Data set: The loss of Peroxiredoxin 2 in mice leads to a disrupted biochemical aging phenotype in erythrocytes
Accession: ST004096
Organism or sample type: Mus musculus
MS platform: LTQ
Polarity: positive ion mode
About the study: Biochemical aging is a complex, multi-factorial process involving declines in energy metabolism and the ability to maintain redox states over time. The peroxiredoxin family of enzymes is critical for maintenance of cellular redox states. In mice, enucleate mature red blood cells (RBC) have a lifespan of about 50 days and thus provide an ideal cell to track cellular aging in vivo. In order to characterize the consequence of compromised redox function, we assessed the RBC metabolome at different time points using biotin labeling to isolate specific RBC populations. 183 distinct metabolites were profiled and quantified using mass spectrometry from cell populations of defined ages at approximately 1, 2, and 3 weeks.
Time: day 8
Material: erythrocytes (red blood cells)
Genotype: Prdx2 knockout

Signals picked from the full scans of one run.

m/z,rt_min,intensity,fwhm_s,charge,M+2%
315.2,4.29,1.7e4,3,-,-
434.0,4.29,6.7e3,5,-,-
174.2,4.30,4.2e4,37,-,-
436.8,4.30,6.8e3,3,-,-
492.0,4.30,6.7e3,3,-,-
508.3,4.31,2.2e4,3,1,27
375.1,4.31,1.1e4,3,-,-
502.2,4.31,9.8e3,5,-,-
503.2,4.31,8.7e3,3,-,-
358.1,4.31,8.5e3,2,-,-
416.3,4.32,1.4e4,3,-,-
374.3,4.32,6.9e3,6,-,-
421.2,4.32,6.7e3,3,-,-
422.1,4.32,8.4e3,4,-,-
523.0,4.33,2.7e4,2,1,18
423.1,4.33,1.0e4,2,-,-
347.1,4.33,8.6e3,9,-,-
517.3,4.33,6.8e3,1,-,-
351.1,4.34,7.4e3,13,-,-
431.3,4.34,7.2e3,4,-,-
117.2,4.34,1.4e4,20,-,-
450.1,4.34,9.2e3,3,-,-
527.8,4.34,7.8e3,5,-,-
433.1,4.34,7.0e3,3,-,-
455.0,4.34,6.8e3,2,-,-
539.6,4.34,6.7e3,2,-,-
410.7,4.35,2.8e4,6,-,-
537.6,4.35,1.7e4,2,-,-
542.3,4.35,9.7e3,2,1,-
362.0,4.36,1.5e4,3,-,-
400.3,4.36,8.1e3,6,-,-
448.2,4.37,2.1e4,3,1,-
340.4,4.37,9.4e3,10,-,-
411.9,4.37,3.3e4,23,1,-
552.5,4.37,2.6e4,2,1,-
811.2,4.38,1.7e4,10,-,-
557.0,4.38,1.1e4,2,1,-
390.4,4.38,9.6e3,7,-,-
547.0,4.38,7.0e3,3,-,-
248.1,4.39,1.7e4,13,-,-
375.2,4.39,9.1e3,3,-,-
561.4,4.39,8.9e3,3,-,-
665.2,4.39,7.6e3,2,-,-
664.3,4.39,7.3e3,3,-,-
456.2,4.39,7.0e3,2,-,-
410.2,4.39,1.9e4,17,-,-
336.2,4.39,1.3e4,6,-,-
571.7,4.39,1.1e4,3,-,-
567.1,4.40,2.2e4,3,1,-
305.1,4.40,1.5e4,12,-,-
453.4,4.40,8.9e3,6,-,-
555.7,4.40,7.3e3,2,-,-
581.8,4.41,3.2e4,2,-,-
618.2,4.41,1.5e4,3,-,-
583.9,4.41,1.2e4,2,-,-
570.3,4.41,8.8e3,2,1,-
564.6,4.41,8.1e3,2,-,-
576.3,4.41,7.1e3,3,1,-
587.0,4.41,7.1e3,2,-,-
382.1,4.42,4.8e4,2,-,-
387.2,4.42,2.4e4,6,-,-
383.3,4.42,2.0e4,33,-,-
388.2,4.42,1.1e4,4,-,-
583.2,4.42,7.3e3,4,-,-
281.1,4.42,2.3e4,4,-,-
591.8,4.42,6.9e3,4,-,-
346.2,4.43,1.1e4,15,-,-
282.1,4.43,1.1e4,5,-,-
350.1,4.43,7.6e3,5,-,-
598.0,4.43,7.0e3,3,1,-
231.0,4.44,4.4e4,3,-,-
353.4,4.44,9.6e3,16,-,-
483.2,4.44,8.5e3,2,-,-
810.4,4.44,7.1e3,8,-,-
466.3,4.44,9.2e3,2,-,-
611.1,4.45,2.3e4,3,-,-
605.6,4.45,7.8e3,3,1,-
349.1,4.45,7.8e3,5,-,-
465.3,4.45,7.4e3,2,-,-
426.1,4.46,5.4e4,3,1,-
431.2,4.46,2.5e4,3,-,-
504.0,4.46,2.1e4,2,-,-
409.1,4.46,2.0e4,8,-,-
432.2,4.46,1.2e4,2,-,-
620.9,4.46,9.2e3,2,-,-
456.2,4.46,6.9e3,7,-,-
411.1,4.47,3.6e4,42,-,-
625.8,4.47,1.9e4,2,1,-
321.2,4.47,1.1e4,10,-,-
503.4,4.47,1.0e4,3,-,-
347.3,4.47,8.8e3,17,-,-
630.4,4.47,8.6e3,4,-,-
640.6,4.48,2.2e4,1,-,-
220.1,4.49,4.3e4,4,-,-
192.1,4.49,2.8e4,5,-,-
496.0,4.49,1.2e4,3,1,-
470.2,4.50,3.4e4,3,1,-
475.3,4.50,1.9e4,3,1,-
655.0,4.50,1.8e4,3,-,-
162.1,4.50,1.4e4,30,-,-
